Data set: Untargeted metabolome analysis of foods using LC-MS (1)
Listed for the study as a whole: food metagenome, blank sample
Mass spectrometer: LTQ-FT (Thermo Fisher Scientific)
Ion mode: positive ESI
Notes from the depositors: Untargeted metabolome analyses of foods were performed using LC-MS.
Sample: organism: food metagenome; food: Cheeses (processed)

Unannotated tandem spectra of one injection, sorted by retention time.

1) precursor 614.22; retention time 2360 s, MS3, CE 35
strong (>30%): 483.0969 596.4003
medium (5-30%): 259.0677 354.1685 372.1306 465.2311 568.1727 578.3202 586.1776 595.7891

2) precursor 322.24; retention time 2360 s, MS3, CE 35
strong (>30%): 305.2858
medium (5-30%): 157.1320 158.0066 175.1267 190.0796 262.4869 263.2337 287.1991 304.3779
weak (<5%): 139.9655

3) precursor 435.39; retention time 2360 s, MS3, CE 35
strong (>30%): 253.1132 270.2601 288.3225 400.4027
medium (5-30%): 211.2205 305.2172 418.3528
weak (<5%): 183.3642 271.3836 401.4134

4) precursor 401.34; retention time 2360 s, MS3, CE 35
strong (>30%): 175.0756 366.2725 384.3762
medium (5-30%): 199.0561 227.1082 383.4182
weak (<5%): 130.0544 158.0033 271.3411

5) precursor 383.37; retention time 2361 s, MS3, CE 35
strong (>30%): 157.1040 355.4261 365.4094
medium (5-30%): 111.9734 114.7920 192.2058 253.2353 339.4029 348.3184 366.5025

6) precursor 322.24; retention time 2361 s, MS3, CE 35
strong (>30%): 305.2299
medium (5-30%): 140.0659 157.0040 158.0464 175.1732 190.1511 262.1477 263.2334 287.2454 304.2291

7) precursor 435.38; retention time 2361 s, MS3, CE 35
strong (>30%): 253.1310 270.2955 288.2198
medium (5-30%): 271.2408 289.1315 305.2748 400.2567 401.3258 417.7943 418.4098

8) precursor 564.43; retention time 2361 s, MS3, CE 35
strong (>30%): 546.4087
medium (5-30%): 226.1425 434.1039 451.1514 536.4614
weak (<5%): 321.3868 339.2392

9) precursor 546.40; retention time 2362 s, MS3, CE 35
strong (>30%): 321.3141 323.1790 528.5443
medium (5-30%): 207.2393 224.2707 278.1218 303.1750 322.0934 418.4907 529.4973

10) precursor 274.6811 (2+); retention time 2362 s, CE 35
strong (>30%): 227.1143 322.2165 435.3717
medium (5-30%): 199.0993 323.2803 383.4259 436.4659
weak (<5%): 86.0572 166.0706 401.5066

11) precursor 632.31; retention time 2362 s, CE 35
strong (>30%): 259.0961 354.2463 372.2855 483.1495 501.2158 596.2013 614.2328
medium (5-30%): 241.0661 243.1767 390.2328

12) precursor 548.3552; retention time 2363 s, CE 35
strong (>30%): 383.3211 401.3083 513.4581
medium (5-30%): 227.1272 305.1766 322.3203 355.3304 366.3420 531.5031
weak (<5%): 418.3514

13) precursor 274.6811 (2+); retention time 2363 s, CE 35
strong (>30%): 227.0390 322.2620 435.3838
medium (5-30%): 199.0834 323.3661 383.4143 436.4051
weak (<5%): 86.0016 166.1065 401.4987

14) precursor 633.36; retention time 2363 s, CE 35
strong (>30%): 259.0578 339.3410 452.3416 483.1451 484.1373 501.2039 502.2881 520.3227 614.2652 615.3090

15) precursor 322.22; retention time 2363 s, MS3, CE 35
strong (>30%): 305.2025
medium (5-30%): 139.9986 157.1422 158.1181 175.0098 190.0314 262.2031 263.1951 287.2491 304.3308

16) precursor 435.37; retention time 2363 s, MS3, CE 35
strong (>30%): 253.1922 270.2420 288.2792 400.2432
medium (5-30%): 305.2524 376.0085 418.3881
weak (<5%): 211.1131 341.2035 401.3848

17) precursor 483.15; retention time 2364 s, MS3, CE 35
strong (>30%): 241.0820 259.1223 354.1352 465.1464
medium (5-30%): 225.0223 455.1056

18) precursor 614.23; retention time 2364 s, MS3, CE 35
strong (>30%): 483.2570 596.3046
medium (5-30%): 258.8217 354.0438 372.2042 465.2986 467.2495 482.6418 578.4140 586.3549

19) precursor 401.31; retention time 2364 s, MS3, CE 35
strong (>30%): 175.0828 366.3228 384.1397
medium (5-30%): 157.9930 199.1704 227.0855 271.1506 365.2903

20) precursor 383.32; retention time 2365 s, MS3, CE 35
strong (>30%): 157.1318 227.0820 253.2850 339.4221 355.3848 365.4462 366.4268
medium (5-30%): 140.1409 322.3404 341.2722

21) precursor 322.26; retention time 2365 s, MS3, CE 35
strong (>30%): 305.2262
medium (5-30%): 156.9633 157.9967 175.0483 190.1262 263.1797 287.3020 304.2748
weak (<5%): 120.0616 262.1718

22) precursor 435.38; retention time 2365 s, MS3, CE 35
strong (>30%): 253.1423 270.2758 288.2765 400.3586
medium (5-30%): 211.2384 271.2066 289.3411 305.2408 401.3756 418.3103

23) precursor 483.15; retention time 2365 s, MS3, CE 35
strong (>30%): 259.1494
medium (5-30%): 225.0293 241.1110 354.2800 455.2587 465.1344
weak (<5%): 223.1725 370.4641 409.9389 437.5309

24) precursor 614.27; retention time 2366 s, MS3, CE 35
strong (>30%): 243.1698 483.2412 596.1702
medium (5-30%): 259.1458 354.2127 372.2064 467.0821 567.9697 578.0461 586.4695

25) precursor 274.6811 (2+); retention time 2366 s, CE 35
strong (>30%): 322.2514 435.3503
medium (5-30%): 199.0580 227.0244 323.3649 383.3993 436.4488
weak (<5%): 86.0618 166.0370 401.3945

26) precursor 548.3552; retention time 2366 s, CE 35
strong (>30%): 305.2544 383.3407 401.4079 513.4296
medium (5-30%): 227.0686 322.3019 355.3946 366.3048 530.5988 531.4284

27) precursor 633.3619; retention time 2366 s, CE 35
strong (>30%): 292.1844 310.0746 339.2786 452.3808 483.2299 520.3287 614.2073 615.2994
medium (5-30%): 293.2438 502.3066

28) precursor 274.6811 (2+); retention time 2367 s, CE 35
strong (>30%): 322.2435 435.3682
medium (5-30%): 165.9922 199.0753 227.0706 323.2231 383.3604 436.4538
weak (<5%): 228.2183

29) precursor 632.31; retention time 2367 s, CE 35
strong (>30%): 259.1429 354.1097 372.1351 483.1661 501.2575 596.2661 614.3176
medium (5-30%): 241.1176 243.1671 390.1953

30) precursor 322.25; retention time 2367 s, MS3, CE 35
strong (>30%): 305.2150
medium (5-30%): 157.0130 175.0404 190.1221 263.3024 287.1281 304.2487
weak (<5%): 139.8216 158.1723
